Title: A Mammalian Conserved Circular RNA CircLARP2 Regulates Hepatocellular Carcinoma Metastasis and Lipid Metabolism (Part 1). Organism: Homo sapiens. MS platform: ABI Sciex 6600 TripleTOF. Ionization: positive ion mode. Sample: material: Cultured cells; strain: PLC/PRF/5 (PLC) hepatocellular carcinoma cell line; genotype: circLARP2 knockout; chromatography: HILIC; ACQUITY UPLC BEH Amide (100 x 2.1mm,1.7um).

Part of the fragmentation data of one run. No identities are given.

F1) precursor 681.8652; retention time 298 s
136.9406 11
176.8780 7
191.9833 54
208.0175 4
226.1103 4
234.9084 23
234.9213 14
242.0695 7
257.9902 4
288.9208 4
288.9375 4
289.9584 78
295.9423 4
324.0764 4
330.8097 4
332.8986 18
364.9022 4
387.9371 100
387.9952 4
401.9443 7
485.9054 7
485.9208 7

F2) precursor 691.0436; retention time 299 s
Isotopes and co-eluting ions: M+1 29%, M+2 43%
176.8686 11
183.0040 26
193.9960 11
234.9127 7
242.0848 100
291.9790 7
295.9230 7
295.9496 18
296.9585 7
340.0618 11
377.9306 7
377.9607 7
394.9348 7
396.7800 11
396.9172 7
397.1076 26
397.1244 15
434.9899 7
434.9987 11
495.0611 7
532.9832 11
532.9993 11

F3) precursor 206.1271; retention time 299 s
40.9616 10
43.0147 10
57.0282 10
58.0622 10
60.0763 19
60.0829 19
85.0288 100
86.0308 56
87.0295 92
146.1004 10

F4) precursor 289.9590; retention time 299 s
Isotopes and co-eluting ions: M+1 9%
86.9089 71
191.9700 42
191.9836 100

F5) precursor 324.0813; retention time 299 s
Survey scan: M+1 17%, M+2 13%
86.9102 25
167.0282 100
167.0391 75
183.0023 50
225.9712 25
226.0493 25
242.0064 25
242.0283 25

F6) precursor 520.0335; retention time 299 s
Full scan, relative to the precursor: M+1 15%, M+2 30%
136.9358 7
136.9523 3
138.9328 3
176.0121 7
176.8801 10
183.0080 39
191.9719 7
218.9376 3
218.9459 3
225.9754 3
226.1021 7
242.0020 7
242.0152 10
242.0807 100
257.9951 39
279.9795 16
295.9451 13
295.9596 7
296.9492 3
324.0718 3
340.0311 3
361.9746 7

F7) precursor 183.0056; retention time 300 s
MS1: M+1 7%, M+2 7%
40.9625 5
61.0255 5
66.0402 5
69.0286 5
77.0367 9
78.0440 5
84.9109 23
91.0536 30
92.0593 100
95.0481 14
96.0577 18
104.0626 5
107.0453 5
108.0537 9
119.0429 5
119.0705 9
120.0585 40
123.0283 5
123.0392 9
124.0450 30
136.0706 5
137.0773 18

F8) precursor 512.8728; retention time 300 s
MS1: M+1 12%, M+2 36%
136.9375 100
176.8782 2
193.9923 2
218.9438 26
234.9130 36
316.9073 4

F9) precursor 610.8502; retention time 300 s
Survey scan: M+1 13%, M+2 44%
136.9358 53
176.0065 4
176.8689 4
178.0238 4
178.0313 4
191.9836 8
193.9962 12
194.0119 8
218.9418 38
226.1021 4
234.1877 4
234.9173 100
316.9198 58
331.0428 6
332.9016 23
332.9144 9
332.9477 6
333.0554 6
413.0644 4
414.8942 6
415.0259 4
415.0631 6

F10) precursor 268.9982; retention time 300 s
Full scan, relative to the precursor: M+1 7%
104.9923 100

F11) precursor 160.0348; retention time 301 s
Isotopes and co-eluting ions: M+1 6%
160.0402 100

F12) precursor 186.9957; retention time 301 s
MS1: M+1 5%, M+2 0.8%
104.9937 100

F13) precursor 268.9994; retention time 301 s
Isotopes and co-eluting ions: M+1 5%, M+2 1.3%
104.9923 100

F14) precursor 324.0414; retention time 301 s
160.0349 100

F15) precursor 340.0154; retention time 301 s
160.0349 18
176.0123 100

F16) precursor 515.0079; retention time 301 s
104.9923 18
186.9932 83
269.0007 100

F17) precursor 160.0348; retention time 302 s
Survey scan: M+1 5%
160.0383 100

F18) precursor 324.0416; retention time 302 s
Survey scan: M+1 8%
160.0347 100

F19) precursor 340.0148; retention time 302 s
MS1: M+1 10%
160.0365 27
176.0121 100

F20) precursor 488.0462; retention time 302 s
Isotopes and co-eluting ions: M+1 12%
160.0329 100
242.0370 5
324.0363 7

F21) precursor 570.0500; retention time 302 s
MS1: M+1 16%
160.0347 50
242.0392 7
268.9959 2
324.0414 100

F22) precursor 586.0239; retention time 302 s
160.0329 18
176.0084 94
242.0457 5
258.0108 10
284.9745 2
324.0439 32
340.0129 100

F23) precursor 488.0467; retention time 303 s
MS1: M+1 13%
160.0347 100
242.0392 5
324.0414 5

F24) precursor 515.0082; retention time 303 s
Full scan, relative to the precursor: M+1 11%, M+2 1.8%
104.9907 16
186.9969 67
268.9982 100

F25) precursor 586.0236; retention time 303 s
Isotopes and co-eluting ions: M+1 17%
160.0365 18
176.0065 100
242.0326 7
258.0108 10
284.9626 3
324.0363 41
340.0129 96

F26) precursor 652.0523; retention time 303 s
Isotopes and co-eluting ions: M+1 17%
160.0347 10
324.0414 100
488.0363 4

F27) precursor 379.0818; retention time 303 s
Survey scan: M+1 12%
104.9937 8
160.0366 100
297.0825 2

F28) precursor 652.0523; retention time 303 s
160.0366 12
324.0416 100
488.0366 5

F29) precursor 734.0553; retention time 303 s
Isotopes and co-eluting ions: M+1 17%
160.0366 4
268.9960 3
324.0416 100
406.0432 9
488.0459 52
570.0554 21

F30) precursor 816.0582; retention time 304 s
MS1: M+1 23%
160.0277 3
269.0029 4
324.0441 80
406.0432 7
432.9912 6
488.0428 83
515.0067 5
570.0486 100
652.0710 9

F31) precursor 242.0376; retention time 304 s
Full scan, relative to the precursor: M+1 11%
160.0384 100

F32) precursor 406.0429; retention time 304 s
160.0330 100
242.0437 2

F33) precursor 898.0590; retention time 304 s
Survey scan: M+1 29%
324.0365 10
406.0404 3
432.9941 2
488.0490 24
515.0002 3
570.0453 100
652.0459 13
734.0469 9

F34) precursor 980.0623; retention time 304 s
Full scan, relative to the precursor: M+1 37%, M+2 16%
268.9960 3
324.0492 11
432.9883 6
488.0428 33
515.0322 9
570.0419 91
597.0162 6
652.0495 100
679.0378 5
734.0622 55
816.0631 34
898.0663 19
953.1248 2
980.0757 4

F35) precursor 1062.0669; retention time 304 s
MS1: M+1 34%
268.9891 3
324.0340 2
432.9912 2
488.0521 9
515.0258 7
570.0486 45
597.0094 3
652.0423 23
679.0122 5
679.0562 2
734.0660 91
760.9703 3
760.9975 2
761.0479 3
816.0671 38
843.0008 5
843.0253 7
898.0621 100
925.0104 2
980.0625 17

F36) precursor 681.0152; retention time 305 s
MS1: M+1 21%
104.9981 2
128.9491 2
186.9952 9
188.9990 3
189.0106 2
268.9985 100
269.9997 24
271.0050 62
284.9749 2
292.9651 6
351.0096 13
352.0029 4
353.0001 11
374.9597 4
379.0798 2
433.0178 26
434.0009 16
435.0085 48
435.1228 10
515.0070 3
516.0057 4
517.0276 11

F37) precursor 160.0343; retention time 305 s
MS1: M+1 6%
160.0438 100

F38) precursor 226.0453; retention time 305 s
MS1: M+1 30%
104.9952 100
209.1383 100

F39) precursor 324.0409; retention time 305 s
160.0332 100

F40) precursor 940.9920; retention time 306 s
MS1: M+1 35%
268.9916 6
269.0077 5
284.9583 5
284.9772 17
366.9783 6
433.0149 17
448.9760 60
515.0134 44
530.9814 100
597.0270 19
612.9883 82
679.0054 24
679.0273 16
694.9901 49
760.9670 5
761.0058 6
776.9824 21
777.0294 15
843.0300 8
858.9803 8
859.0091 6
859.0256 6

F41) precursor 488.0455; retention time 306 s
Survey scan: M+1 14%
160.0349 100
242.0329 6
324.0367 6

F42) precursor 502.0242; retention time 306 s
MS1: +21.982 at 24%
104.9937 8
160.0296 7
174.0101 22
186.9990 12
195.9979 22
256.0129 26
268.9985 5
278.0034 100
338.0210 11
360.0125 7

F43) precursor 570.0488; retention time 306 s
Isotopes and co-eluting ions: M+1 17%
160.0331 58
242.0394 8
324.0418 100

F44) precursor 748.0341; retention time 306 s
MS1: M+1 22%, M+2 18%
269.0008 13
277.9917 6
278.0128 3
324.0392 5
338.0262 13
350.9885 2
360.0099 15
420.0339 7
432.9973 8
442.0059 67
489.0463 2
502.0309 12
514.9974 3
524.0134 100
570.0758 2
584.0201 3
606.0117 33
687.9728 2
688.0134 4

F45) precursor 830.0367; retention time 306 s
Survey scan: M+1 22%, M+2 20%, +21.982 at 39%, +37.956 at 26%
268.9962 5
277.9917 5
324.0316 3
338.0288 4
359.9992 3
433.0002 4
433.0411 2
442.0030 25
488.0399 2
502.0245 8
515.0197 5
524.0166 44
570.0523 2
584.0303 7
606.0151 100
688.0245 28
770.0296 5

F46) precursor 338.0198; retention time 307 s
104.9908 15
174.0139 100
195.9940 93

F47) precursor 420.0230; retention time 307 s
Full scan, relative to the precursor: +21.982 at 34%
104.9908 32
174.0120 86
186.9971 10
195.9920 100
256.0197 23
278.0034 52
338.0262 3

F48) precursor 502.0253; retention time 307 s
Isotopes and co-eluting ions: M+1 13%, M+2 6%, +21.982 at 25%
104.9894 5
174.0120 21
186.9932 9
195.9920 22
256.0151 19
269.0008 2
277.9987 100
338.0210 8
359.9966 6

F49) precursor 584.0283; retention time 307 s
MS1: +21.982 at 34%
174.0101 3
186.9932 4
195.9940 7
256.0129 9
269.0031 10
277.9987 100
338.0236 48
360.0045 57
420.0196 2
442.0000 41

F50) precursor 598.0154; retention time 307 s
104.9923 7
186.9932 27
187.9996 8
269.0008 100
270.0043 55
350.9990 2
352.0054 3
433.0090 2
434.0096 5

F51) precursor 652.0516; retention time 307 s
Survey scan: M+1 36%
160.0367 15
242.0373 3
268.9962 4
324.0392 100
406.0321 2
406.0520 2
488.0430 6
488.0679 4

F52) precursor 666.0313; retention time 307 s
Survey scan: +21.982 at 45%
186.9932 2
195.9920 3
256.0129 4
268.9939 8
278.0011 25
338.0210 29
360.0072 31
420.0167 3
442.0089 100
502.0151 3
524.0134 28
606.0048 2

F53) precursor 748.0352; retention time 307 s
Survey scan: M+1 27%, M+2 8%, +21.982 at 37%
186.9932 2
268.9985 7
278.0034 6
338.0185 9
359.9966 10
420.0196 4
433.0090 4
442.0089 56
502.0214 10
524.0070 100
606.0117 26
688.0097 2

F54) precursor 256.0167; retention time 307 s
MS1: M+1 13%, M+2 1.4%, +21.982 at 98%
84.9667 7
104.9865 3
104.9951 11
112.9593 7
174.0137 100
196.0037 63

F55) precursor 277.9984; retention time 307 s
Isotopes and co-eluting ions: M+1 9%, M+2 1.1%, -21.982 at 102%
112.9563 20
112.9652 10
174.0119 10
195.9919 100
196.0155 20

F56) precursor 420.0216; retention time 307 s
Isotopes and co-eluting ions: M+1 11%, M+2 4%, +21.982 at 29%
104.9922 15
174.0137 80
186.9931 12
195.9939 100
256.0128 18
278.0009 52

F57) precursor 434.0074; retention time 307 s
104.9922 100
105.9953 19
186.9931 51
187.9995 31
269.0006 3
270.0041 3

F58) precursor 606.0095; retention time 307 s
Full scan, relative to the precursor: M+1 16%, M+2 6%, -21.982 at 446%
187.0008 2
195.9978 10
269.0006 2
278.0009 100
360.0043 76
442.0086 54
524.0099 3

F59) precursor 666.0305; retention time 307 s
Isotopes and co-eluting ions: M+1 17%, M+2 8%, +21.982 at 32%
186.9931 2
195.9939 2
256.0172 4
268.9960 10
277.9962 29
338.0208 31
360.0017 39
420.0193 4
442.0086 100
502.0148 2
524.0067 26

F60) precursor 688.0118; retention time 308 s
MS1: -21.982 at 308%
196.0018 3
277.9986 22
360.0017 48
442.0086 100
524.0259 25
605.9975 2
606.0390 3
